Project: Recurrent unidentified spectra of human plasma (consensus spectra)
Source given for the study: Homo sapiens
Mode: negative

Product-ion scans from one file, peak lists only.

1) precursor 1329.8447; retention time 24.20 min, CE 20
major, > 10 %: 201.1130,255.2327,605.3460,664.4186,665.4220 | minor, ≤ 10 %: 125.0970,202.1163,480.3097,650.4029

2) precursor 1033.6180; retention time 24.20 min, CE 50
major, > 10 %: 96.9607 | minor, ≤ 10 %: 74.0254,112.9862,510.2532

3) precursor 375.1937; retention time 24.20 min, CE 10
major, > 10 %: 375.1938 | minor, ≤ 10 %: 78.9586,238.9314,330.9789

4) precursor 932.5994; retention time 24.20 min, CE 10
major, > 10 %: 409.2352 | minor, ≤ 10 %: 410.2387,932.5987

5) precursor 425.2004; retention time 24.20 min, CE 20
major, > 10 %: 425.2000 | minor, ≤ 10 %: 96.9605

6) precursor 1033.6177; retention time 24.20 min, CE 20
major, > 10 %: 112.9861,510.2529 | minor, ≤ 10 %: 248.9608,511.2565

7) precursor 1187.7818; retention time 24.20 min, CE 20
major, > 10 %: 201.1131,255.2328,367.1579,508.3402,605.3454,664.4184,665.4222 | minor, ≤ 10 %: 125.0968,202.1162,283.2640,480.3094

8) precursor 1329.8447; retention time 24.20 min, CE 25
major, > 10 %: 125.0970,201.1130,255.2327,664.4187 | minor, ≤ 10 %: 187.0973,202.1164,256.2361,480.3092,605.3455

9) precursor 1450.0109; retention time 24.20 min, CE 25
major, > 10 %: 125.0970,201.1130,255.2328,664.4188 | minor, ≤ 10 %: 202.1164,256.2363,279.2327,480.3091,605.3452

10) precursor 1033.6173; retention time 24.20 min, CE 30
major, > 10 %: 96.9607,112.9862,510.2531 | minor, ≤ 10 %: 430.2963,511.2564

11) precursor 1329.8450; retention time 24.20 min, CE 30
major, > 10 %: 125.0970,201.1130,255.2328 | minor, ≤ 10 %: 168.0430,187.0974,202.1164,224.0691,256.2360,480.3089

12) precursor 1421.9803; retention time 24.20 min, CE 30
major, > 10 %: 125.0970,201.1130,255.2327 | minor, ≤ 10 %: 112.9853,168.0428,187.0970,202.1162,256.2360,279.2330,367.1577,480.3088

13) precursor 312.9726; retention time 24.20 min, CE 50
major, > 10 %: 118.9924,251.2378,295.2276 | minor, ≤ 10 %: 68.9954,249.2222

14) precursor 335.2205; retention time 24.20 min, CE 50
major, > 10 %: 267.2330,268.2364,285.1837,287.1993,335.2206 | minor, ≤ 10 %: 78.9593,239.2020,251.1629,259.1678,286.1873,288.2034,307.2250,317.2099

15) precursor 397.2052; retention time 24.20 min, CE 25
major, > 10 %: 397.2049 | minor, ≤ 10 %: 96.9602

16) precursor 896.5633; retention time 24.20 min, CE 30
major, > 10 %: 112.9863 | minor, ≤ 10 %: 279.2334,303.2334

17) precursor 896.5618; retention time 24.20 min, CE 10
major, > 10 %: 112.9853

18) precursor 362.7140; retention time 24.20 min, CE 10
major, > 10 %: 362.7139 | minor, ≤ 10 %: 318.9794,319.2636,344.8643

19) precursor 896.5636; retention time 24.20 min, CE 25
major, > 10 %: 112.9867 | minor, ≤ 10 %: 303.2338

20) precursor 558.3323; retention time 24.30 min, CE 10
major, > 10 %: 508.3396,509.3431,558.3317

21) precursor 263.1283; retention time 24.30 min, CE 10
major, > 10 %: 263.1283 | minor, ≤ 10 %: 263.0939,263.1776,263.2371

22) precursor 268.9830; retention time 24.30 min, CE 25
major, > 10 %: 118.9927,126.9052,268.9830 | minor, ≤ 10 %: 59.0140,224.1373,225.2224

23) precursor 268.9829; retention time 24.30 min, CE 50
major, > 10 %: 68.9957,118.9924,126.9049

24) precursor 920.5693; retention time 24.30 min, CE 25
major, > 10 %: 397.2055 | minor, ≤ 10 %: 398.2089

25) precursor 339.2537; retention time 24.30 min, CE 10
major, > 10 %: 339.2017,339.2534 | minor, ≤ 10 %: 338.2412

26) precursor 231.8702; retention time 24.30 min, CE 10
major, > 10 %: 231.8702 | minor, ≤ 10 %: 157.9305,186.0384,187.9411

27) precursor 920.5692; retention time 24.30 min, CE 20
major, > 10 %: 397.2054 | minor, ≤ 10 %: 398.2088

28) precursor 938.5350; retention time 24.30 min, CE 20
major, > 10 %: 112.9870,180.9743

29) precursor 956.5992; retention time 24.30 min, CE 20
major, > 10 %: 152.9955,433.2355,434.2390

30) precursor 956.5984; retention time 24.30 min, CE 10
major, > 10 %: 433.2353 | minor, ≤ 10 %: 434.2388,956.5964

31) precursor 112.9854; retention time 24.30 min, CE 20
major, > 10 %: 68.9956 | minor, ≤ 10 %: 112.9854

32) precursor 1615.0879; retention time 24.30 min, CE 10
major, > 10 %: 508.3404,568.3612,569.3648

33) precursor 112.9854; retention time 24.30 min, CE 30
major, > 10 %: 68.9955

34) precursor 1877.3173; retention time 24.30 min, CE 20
major, > 10 %: 283.2641,508.3402,509.3437,568.3612 | minor, ≤ 10 %: 279.2327,569.3646,770.5689,771.5729

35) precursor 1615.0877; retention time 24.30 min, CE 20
major, > 10 %: 508.3402,509.3437,568.3614 | minor, ≤ 10 %: 283.2641,569.3643

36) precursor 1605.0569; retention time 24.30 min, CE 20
major, > 10 %: 508.3403,509.3436,558.3324 | minor, ≤ 10 %: 283.2639

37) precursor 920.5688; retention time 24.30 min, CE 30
major, > 10 %: 397.2056 | minor, ≤ 10 %: 398.2088

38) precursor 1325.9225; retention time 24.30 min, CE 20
major, > 10 %: 279.2328,283.2642,508.3404,509.3437,742.5381 | minor, ≤ 10 %: 255.2325,568.3616,743.5419

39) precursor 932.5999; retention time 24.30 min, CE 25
major, > 10 %: 152.9954,409.2355 | minor, ≤ 10 %: 78.9588,410.2390

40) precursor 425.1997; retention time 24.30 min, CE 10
major, > 10 %: 425.1993 | minor, ≤ 10 %: 424.3139,425.3287,425.3328

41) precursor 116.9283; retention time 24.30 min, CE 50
major, > 10 %: 99.9255

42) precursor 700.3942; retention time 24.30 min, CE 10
major, > 10 %: 664.4179,665.4212 | minor, ≤ 10 %: 650.4011,700.3919

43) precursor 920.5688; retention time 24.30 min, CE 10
major, > 10 %: 397.2047,920.5680 | minor, ≤ 10 %: 398.2081

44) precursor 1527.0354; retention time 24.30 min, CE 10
major, > 10 %: 480.3091,481.3126,1003.6722

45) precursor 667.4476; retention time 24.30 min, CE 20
major, > 10 %: 297.2430,333.2199 | minor, ≤ 10 %: 100.9333,144.9230,334.2229

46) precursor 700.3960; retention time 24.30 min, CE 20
major, > 10 %: 201.1139,255.2336,279.2333,280.2370,605.3454,664.4190,665.4227 | minor, ≤ 10 %: 125.0979,202.1173,256.2370,281.2498,480.3097,606.3486,650.4032

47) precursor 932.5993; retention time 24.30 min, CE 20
major, > 10 %: 152.9955,409.2356 | minor, ≤ 10 %: 410.2390

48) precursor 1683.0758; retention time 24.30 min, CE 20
major, > 10 %: 112.9854,508.3405 | minor, ≤ 10 %: 509.3431

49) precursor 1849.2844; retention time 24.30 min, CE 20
major, > 10 %: 508.3403,509.3438,568.3608 | minor, ≤ 10 %: 279.2326,283.2641,742.5383

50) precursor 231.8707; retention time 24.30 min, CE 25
major, > 10 %: 231.8707 | minor, ≤ 10 %: 96.9599,129.9359,186.0387

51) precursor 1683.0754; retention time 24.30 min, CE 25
major, > 10 %: 112.9854,508.3404 | minor, ≤ 10 %: 283.2643,509.3442

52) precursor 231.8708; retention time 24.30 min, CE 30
major, > 10 %: 231.8707 | minor, ≤ 10 %: 89.0241,96.9599,129.9358,142.9437,184.0432,186.0385,186.9398,187.0762,188.9374

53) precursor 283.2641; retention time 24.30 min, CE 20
major, > 10 %: 283.2640 | minor, ≤ 10 %: 282.9961,283.1099

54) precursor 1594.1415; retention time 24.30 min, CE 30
major, > 10 %: 279.2328,280.2362,281.2485,303.2327,304.2360,464.3141 | minor, ≤ 10 %: 168.0429,259.2429,282.2518,367.1584

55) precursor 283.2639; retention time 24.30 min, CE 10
major, > 10 %: 283.2638

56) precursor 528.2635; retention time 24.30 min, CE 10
major, > 10 %: 528.2633 | minor, ≤ 10 %: 527.3350,527.3952,528.3984

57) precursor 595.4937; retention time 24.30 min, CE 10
major, > 10 %: 595.4929 | minor, ≤ 10 %: 594.4809,595.2884

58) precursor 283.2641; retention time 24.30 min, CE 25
major, > 10 %: 283.2640

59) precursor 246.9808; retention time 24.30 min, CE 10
major, > 10 %: 246.9807 | minor, ≤ 10 %: 130.9922,180.9890

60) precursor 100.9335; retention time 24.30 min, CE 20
major, > 10 %: 100.9335 | minor, ≤ 10 %: 83.9307

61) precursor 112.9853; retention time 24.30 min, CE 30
major, > 10 %: 68.9955

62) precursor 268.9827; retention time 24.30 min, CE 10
major, > 10 %: 268.9825 | minor, ≤ 10 %: 118.9922,246.9808

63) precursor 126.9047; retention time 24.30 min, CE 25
major, > 10 %: 126.9047

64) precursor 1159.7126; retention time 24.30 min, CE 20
major, > 10 %: 112.9858 | minor, ≤ 10 %: 508.3406

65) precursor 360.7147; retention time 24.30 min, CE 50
major, > 10 %: 126.9046,360.7144

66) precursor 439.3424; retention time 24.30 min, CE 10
major, > 10 %: 439.3418 | minor, ≤ 10 %: 438.2699,438.3293,439.0758,439.2712,439.3067

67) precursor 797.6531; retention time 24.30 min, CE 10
major, > 10 %: 797.6527 | minor, ≤ 10 %: 305.2481

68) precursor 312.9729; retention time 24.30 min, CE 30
major, > 10 %: 118.9924,268.9827 | minor, ≤ 10 %: 91.0219,295.2279

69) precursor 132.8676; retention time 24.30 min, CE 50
major, > 10 %: 132.8675 | minor, ≤ 10 %: 68.9953,97.9308,99.9251,115.9200,117.0338

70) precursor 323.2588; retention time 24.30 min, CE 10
major, > 10 %: 323.2586 | minor, ≤ 10 %: 277.1443

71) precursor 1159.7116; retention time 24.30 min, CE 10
major, > 10 %: 112.9849,636.3482 | minor, ≤ 10 %: 568.3607

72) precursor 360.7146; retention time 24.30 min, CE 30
major, > 10 %: 126.9044,360.7142 | minor, ≤ 10 %: 317.1755,317.2486,343.2278

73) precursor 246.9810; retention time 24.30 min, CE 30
major, > 10 %: 118.9924,130.9923,180.9891,246.9809

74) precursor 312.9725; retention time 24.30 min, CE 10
major, > 10 %: 268.9825 | minor, ≤ 10 %: 312.9724
